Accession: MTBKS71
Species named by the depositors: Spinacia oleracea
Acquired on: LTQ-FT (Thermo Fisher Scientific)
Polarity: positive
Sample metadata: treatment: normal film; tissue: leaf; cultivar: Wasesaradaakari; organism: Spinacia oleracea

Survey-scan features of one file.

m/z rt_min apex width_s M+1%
921.400 26.67 1.3e4 34 -
368.571 26.67 9.7e3 11 -
611.288 26.70 2.5e4 97 -
614.282 26.70 2.1e4 17 -
789.789 26.70 1.6e4 11 -
425.281 26.70 1.1e4 13 -
453.179 26.70 1.1e4 8 -
677.354 26.73 1.6e4 8 -
552.858 26.73 1.6e4 13 -
309.998 26.73 1.2e4 9 -
394.903 26.73 1.2e4 17 -
460.718 26.73 1.1e4 17 -
942.753 26.73 1.1e4 26 -
926.495 26.73 8.9e3 15 -
368.575 26.73 8.9e3 17 -
469.354 26.76 1.7e4 44 -
811.388 26.76 1.7e4 8 -
1382.066 26.76 1.4e4 44 -
502.590 26.76 1.4e4 26 -
425.270 26.76 1.3e4 35 -
926.637 26.76 1.2e4 17 -
350.117 26.79 3.0e4 54 18
541.282 26.79 2.1e4 60 -
763.284 26.79 1.2e4 9 -
249.206 26.79 1.0e4 40 -
304.640 26.79 9.4e3 94 -
382.030 26.79 8.6e3 110 -
926.352 26.83 8.7e3 9 -
614.257 26.86 2.1e4 19 -
552.831 26.86 1.7e4 17 -
394.883 26.86 1.4e4 31 -
667.152 26.86 9.9e3 7 -
236.184 26.89 2.7e4 23 -
203.098 26.89 8.7e3 76 -
368.570 26.92 1.0e4 19 -
266.233 26.92 9.6e3 56 -
1023.796 26.92 9.1e3 7 -
502.576 26.95 1.4e4 25 -
309.998 26.95 1.3e4 13 -
460.696 26.95 1.2e4 17 -
368.559 26.95 8.8e3 15 -
552.839 26.98 1.9e4 17 -
1382.035 26.98 1.6e4 13 -
1266.082 27.01 1.2e4 8 -
1119.525 27.01 1.2e4 14 -
460.703 27.01 1.2e4 25 -
425.269 27.05 1.1e4 16 -
609.146 27.08 2.9e4 10 19
653.136 27.08 2.6e4 8 -
614.289 27.08 1.5e4 14 -
552.856 27.08 1.4e4 14 -
394.902 27.08 1.2e4 10 -
425.280 27.08 9.8e3 6 -
921.414 27.08 9.4e3 14 -
350.117 27.11 3.1e4 47 -
691.064 27.11 1.9e4 26 -
381.036 27.11 1.3e4 92 -
1284.592 27.11 1.1e4 6 -
1189.423 27.11 1.1e4 10 -
565.119 27.11 1.0e4 8 -
1133.542 27.15 1.7e4 16 54
1189.566 27.15 1.1e4 8 -
236.184 27.18 2.4e4 24 -
807.347 27.18 2.1e4 8 -
823.342 27.21 1.1e4 12 -
1365.599 27.24 8.6e3 12 74
616.291 27.31 1.8e4 12 -
828.440 27.31 1.2e4 11 -
457.331 27.31 8.8e3 9 -
1301.593 27.34 2.0e4 9 88
1376.629 27.34 1.6e4 7 -
1382.061 27.34 1.5e4 20 -
661.359 27.34 1.3e4 15 -
502.590 27.34 1.3e4 40 -
996.484 27.34 1.2e4 9 -
557.208 27.34 1.1e4 13 -
649.396 27.34 9.3e3 17 -
921.350 27.38 9.7e3 16 -
932.207 27.42 2.0e4 6 61
1088.247 27.45 2.7e4 8 -
368.561 27.45 1.3e4 12 -
394.896 27.45 1.2e4 29 -
249.206 27.45 9.1e3 26 -
933.068 27.48 2.4e4 13 -
1087.410 27.48 1.9e4 10 190
1108.864 27.48 1.6e4 8 -
308.001 27.48 1.3e4 17 -
612.210 27.48 1.2e4 95 -
691.056 27.52 2.1e4 12 -
614.279 27.52 2.0e4 36 -
552.851 27.52 1.8e4 14 -
1109.003 27.52 1.7e4 8 -
932.066 27.52 1.4e4 23 -
1109.294 27.52 1.3e4 10 -
425.275 27.52 1.1e4 18 -
921.361 27.55 1.9e4 17 -
1123.682 27.55 1.7e4 17 -
1088.580 27.55 8.6e3 18 -
260.546 27.58 1.9e4 5 -
236.184 27.61 2.6e4 23 -
552.827 27.61 2.2e4 9 -
825.393 27.61 1.5e4 11 39
309.998 27.61 1.3e4 47 -
1087.239 27.61 1.1e4 15 -
1130.374 27.64 1.8e4 20 36
381.036 27.64 1.1e4 11 -
816.311 27.64 1.0e4 11 -
691.016 27.66 2.8e4 12 -
614.239 27.66 2.7e4 12 -
520.588 27.66 2.3e4 12 -
552.812 27.66 2.3e4 13 -
425.244 27.66 1.8e4 10 -
502.559 27.66 1.7e4 13 -
174.035 27.66 1.4e4 8 -
368.546 27.66 1.3e4 19 -
347.072 27.66 1.1e4 10 -
394.885 27.69 2.6e4 23 -
502.577 27.69 2.4e4 28 -
425.258 27.69 2.2e4 12 -
460.694 27.69 2.1e4 13 -
368.557 27.69 1.7e4 17 -
173.699 27.69 1.4e4 15 -
173.697 27.69 1.3e4 8 -
1070.458 27.69 1.1e4 17 -
552.822 27.72 3.1e4 8 -
789.743 27.72 3.0e4 34 -
502.568 27.72 2.5e4 7 -
460.688 27.72 2.2e4 7 -
394.877 27.72 2.0e4 7 -
345.061 27.72 1.9e4 13 -
425.252 27.72 1.9e4 13 -
261.048 27.72 1.9e4 13 -
368.553 27.72 1.5e4 15 -
345.522 27.72 1.1e4 15 -
269.799 27.72 1.0e4 20 -
249.206 27.72 8.7e3 17 -
614.267 27.74 3.1e4 21 -
921.377 27.74 2.6e4 15 -
1105.644 27.74 2.1e4 43 -
394.890 27.74 2.0e4 17 -
1129.371 27.77 3.2e4 18 -
1071.463 27.77 9.0e3 22 -
266.233 27.77 8.6e3 48 -
1070.961 27.80 1.7e4 18 -
789.772 27.80 1.5e4 10 -
394.880 27.83 1.8e4 13 -
839.372 27.83 1.2e4 37 -
1088.401 27.83 1.1e4 17 -
1233.558 27.83 9.5e3 15 -
350.117 27.86 2.7e4 30 -
541.282 27.89 2.0e4 27 -
1236.076 27.92 3.0e4 8 -
957.472 27.92 2.5e4 9 64
1235.503 27.92 2.3e4 9 60
503.338 27.92 2.2e4 9 47
1089.515 27.92 1.9e4 8 59
617.784 27.92 1.4e4 8 -
368.560 27.92 9.6e3 29 -
812.416 27.95 2.7e4 13 -
308.001 27.95 1.5e4 30 -
612.210 27.95 1.3e4 26 -
381.036 27.95 1.3e4 40 -
614.271 28.02 1.6e4 11 -
614.282 28.02 1.3e4 17 -
394.895 28.02 1.2e4 19 -
552.854 28.02 1.1e4 11 -
425.272 28.02 1.1e4 11 -
691.062 28.02 1.1e4 18 -
998.257 28.05 3.1e4 7 130
552.844 28.05 1.7e4 7 -
502.587 28.08 9.8e3 13 -
600.296 28.11 2.9e4 13 34
394.880 28.11 1.3e4 7 -
425.253 28.11 1.1e4 11 -
1120.557 28.14 2.9e4 9 52
308.001 28.14 1.2e4 18 -
861.510 28.17 2.8e4 9 41
825.428 28.17 2.2e4 9 56
971.488 28.17 1.6e4 9 -
614.261 28.20 2.2e4 27 -
469.354 28.20 2.0e4 40 -
368.564 28.20 9.9e3 29 -
541.282 28.23 1.7e4 11 -
825.396 28.23 1.3e4 13 -
691.054 28.29 1.7e4 9 -
236.184 28.32 2.3e4 27 -
350.117 28.35 3.0e4 32 -
502.573 28.35 8.6e3 7 -
394.880 28.38 9.5e3 13 -
1139.656 28.41 1.8e4 33 68
551.353 28.41 1.7e4 10 -
309.998 28.41 1.4e4 40 -
308.001 28.41 1.3e4 16 -
425.266 28.41 1.3e4 16 -
810.624 28.46 1.6e4 13 -
1113.374 28.49 1.5e4 9 62
1062.461 28.49 1.2e4 6 104
252.549 28.51 2.0e4 8 -
1382.105 28.51 9.7e3 13 -
1105.706 28.51 9.5e3 16 -
425.282 28.51 8.8e3 13 -
541.281 28.54 2.2e4 22 -
267.554 28.54 2.1e4 5 -
374.160 28.54 1.1e4 8 -
691.036 28.59 2.8e4 22 -
614.255 28.59 2.8e4 20 -
789.753 28.59 2.1e4 45 -
502.577 28.59 1.7e4 15 -
921.372 28.59 1.6e4 25 -
425.256 28.59 1.6e4 18 -
460.695 28.59 1.5e4 28 -
1382.028 28.59 1.5e4 18 -
1105.636 28.59 1.4e4 23 -
425.261 28.59 1.4e4 23 -
535.088 28.59 1.1e4 12 -
345.523 28.59 9.7e3 16 -
267.558 28.62 2.4e4 10 -
534.603 28.62 1.7e4 9 -
614.283 28.62 1.7e4 18 -
1382.055 28.62 1.6e4 20 -
1105.658 28.62 1.5e4 21 -
691.067 28.62 1.4e4 25 -
502.595 28.62 1.2e4 21 -
268.056 28.62 1.2e4 8 -
1078.473 28.62 1.2e4 9 -
359.077 28.65 1.3e4 7 -
823.377 28.68 2.3e4 23 52
921.389 28.68 1.6e4 28 -
1055.198 28.68 1.2e4 13 -
236.184 28.71 2.9e4 22 -
614.266 28.71 2.4e4 20 -
789.768 28.71 2.2e4 29 -
810.620 28.71 1.6e4 8 -
552.850 28.71 1.3e4 13 -
1077.969 28.71 1.3e4 17 51
308.001 28.71 1.3e4 21 -
460.699 28.71 1.1e4 27 -
394.894 28.71 1.1e4 15 -
425.275 28.71 1.0e4 15 -
541.282 28.73 2.0e4 22 -
614.276 28.73 1.7e4 15 -
350.117 28.79 2.7e4 15 -
309.998 28.82 1.3e4 25 -
304.640 28.82 9.7e3 56 -
521.094 28.85 2.5e4 47 28
614.247 28.85 1.8e4 7 -
552.823 28.85 1.7e4 5 -
551.353 28.85 1.5e4 89 63
789.741 28.85 1.5e4 12 -
394.879 28.85 1.4e4 7 -
502.570 28.85 1.3e4 12 -
425.254 28.85 1.2e4 12 -
1009.577 28.85 9.9e3 7 -
964.103 28.88 8.6e3 9 -
1204.630 28.90 1.9e4 9 73
964.306 28.93 9.7e3 7 -
963.901 28.93 8.8e3 16 -
344.150 28.96 1.3e4 7 -
692.967 28.99 1.6e4 19 -
692.537 28.99 1.4e4 19 -
308.001 28.99 1.1e4 13 -
1211.186 28.99 1.1e4 20 89
552.834 29.02 2.0e4 17 -
815.790 29.02 1.3e4 10 -
359.731 29.02 1.0e4 46 -
1211.437 29.02 9.7e3 22 73
1277.583 29.06 2.9e4 8 -
614.256 29.06 2.6e4 13 -
236.184 29.06 2.4e4 15 -
1042.730 29.06 2.3e4 10 100
1426.654 29.06 2.3e4 8 77
394.883 29.06 1.6e4 11 -
1105.639 29.06 1.5e4 13 -
921.371 29.06 1.5e4 16 -
815.956 29.06 1.4e4 11 -
1043.066 29.06 1.4e4 8 119
460.696 29.06 1.3e4 17 -
1042.564 29.06 1.3e4 8 149
810.624 29.06 1.3e4 11 49
425.259 29.06 1.3e4 18 -
539.591 29.06 1.0e4 62 -
810.456 29.06 9.5e3 11 113
378.030 29.06 9.5e3 32 -
269.799 29.06 9.2e3 37 -
368.559 29.06 9.2e3 17 -
693.108 29.06 8.7e3 20 -
692.680 29.09 2.2e4 17 -
692.823 29.12 2.5e4 11 -
541.283 29.12 2.4e4 15 -
541.616 29.12 1.0e4 19 -
359.738 29.12 9.6e3 59 -
807.763 29.12 9.1e3 19 -
368.564 29.12 9.1e3 39 -
350.117 29.15 2.9e4 20 23
968.950 29.15 2.4e4 19 -
691.049 29.15 2.3e4 9 -
723.980 29.15 1.4e4 26 -
970.354 29.15 1.2e4 20 -
309.998 29.18 1.7e4 30 -
724.124 29.18 1.7e4 7 -
816.123 29.18 1.1e4 20 -
269.803 29.18 1.0e4 66 -
203.098 29.18 8.9e3 80 -
1012.569 29.21 2.8e4 13 -
789.792 29.21 1.7e4 11 -
723.838 29.21 1.5e4 20 -
723.695 29.21 1.3e4 13 -
1382.113 29.21 1.2e4 7 -
552.872 29.21 1.0e4 13 -
1265.961 29.21 9.1e3 21 -
539.601 29.21 8.6e3 66 -
425.279 29.24 1.4e4 11 -
394.902 29.24 1.4e4 17 -
502.598 29.24 1.3e4 18 -
1382.077 29.24 1.3e4 48 -
249.206 29.24 9.3e3 44 -
368.571 29.24 8.7e3 37 -
614.267 29.27 2.2e4 30 -
552.843 29.27 1.8e4 7 -
724.268 29.27 1.7e4 7 -
394.890 29.27 1.4e4 22 -
502.585 29.27 1.3e4 26 -
425.266 29.27 1.3e4 19 -
921.394 29.27 1.3e4 20 -
460.704 29.27 1.3e4 19 -
852.307 29.27 1.1e4 15 85
368.566 29.27 1.0e4 22 -
1265.710 29.27 9.3e3 20 98
359.733 29.27 9.2e3 46 -
852.139 29.27 8.7e3 9 70
1013.976 29.30 9.8e3 13 -
1277.584 29.34 1.7e4 9 71
552.853 29.37 1.8e4 20 -
394.896 29.37 1.3e4 11 -
460.708 29.37 1.2e4 11 -
425.272 29.37 1.2e4 20 -
309.998 29.40 1.2e4 9 -
812.420 29.43 1.2e4 77 -
818.410 29.43 9.8e3 7 -
691.037 29.46 1.9e4 11 -
394.883 29.46 1.4e4 15 -
502.576 29.46 1.4e4 6 -
425.258 29.46 1.1e4 6 -
921.373 29.46 1.0e4 11 -
368.558 29.46 9.6e3 11 -
236.184 29.49 2.5e4 35 -
552.835 29.49 1.6e4 15 -
1105.647 29.49 1.1e4 11 -
368.573 29.52 1.0e4 18 -
839.408 29.55 2.7e4 9 -
460.701 29.58 1.1e4 15 -
614.292 29.65 2.1e4 11 -
691.071 29.65 2.0e4 9 -
394.906 29.65 1.3e4 11 -
921.425 29.65 1.1e4 11 -
609.266 29.68 1.8e4 1215 -
350.117 29.71 3.0e4 48 -
691.062 29.71 2.2e4 42 -
614.276 29.71 2.1e4 35 -
552.850 29.71 1.6e4 27 -
381.036 29.71 1.2e4 80 -
485.288 29.71 9.5e3 68 -
236.184 29.74 2.2e4 9 -
552.843 29.74 1.8e4 33 -
308.001 29.74 1.4e4 18 -
425.268 29.74 1.3e4 13 -
460.706 29.74 1.3e4 7 -
502.587 29.74 1.3e4 13 -
368.565 29.74 8.8e3 31 -
921.405 29.77 1.3e4 24 -
425.272 29.77 1.2e4 25 -
460.711 29.77 1.0e4 13 -
308.001 29.83 1.5e4 13 -
347.077 29.83 1.1e4 11 -
552.836 29.86 1.2e4 15 -
460.700 29.86 1.0e4 11 -
502.581 29.86 9.1e3 9 -
425.262 29.89 8.9e3 11 -
236.184 29.95 2.3e4 13 -
552.875 29.95 1.7e4 11 -
789.804 29.95 1.5e4 5 -
381.036 29.95 1.2e4 42 -
614.285 30.01 1.8e4 38 -
394.901 30.01 1.3e4 15 -
502.599 30.01 1.3e4 31 -
460.716 30.01 1.0e4 35 -
1105.703 30.07 1.2e4 26 -
308.001 30.07 1.2e4 24 -
1045.568 30.10 2.5e4 13 -
394.906 30.10 9.8e3 17 -
871.305 30.10 8.9e3 11 -
1044.767 30.13 3.0e4 13 49
309.998 30.13 1.4e4 18 -
789.805 30.13 1.3e4 9 -
1044.565 30.17 1.7e4 15 -
809.397 30.17 1.4e4 20 -
810.387 30.20 1.6e4 508 -
691.075 30.23 1.9e4 42 -
1382.106 30.23 1.2e4 17 -
789.793 30.26 1.5e4 24 -
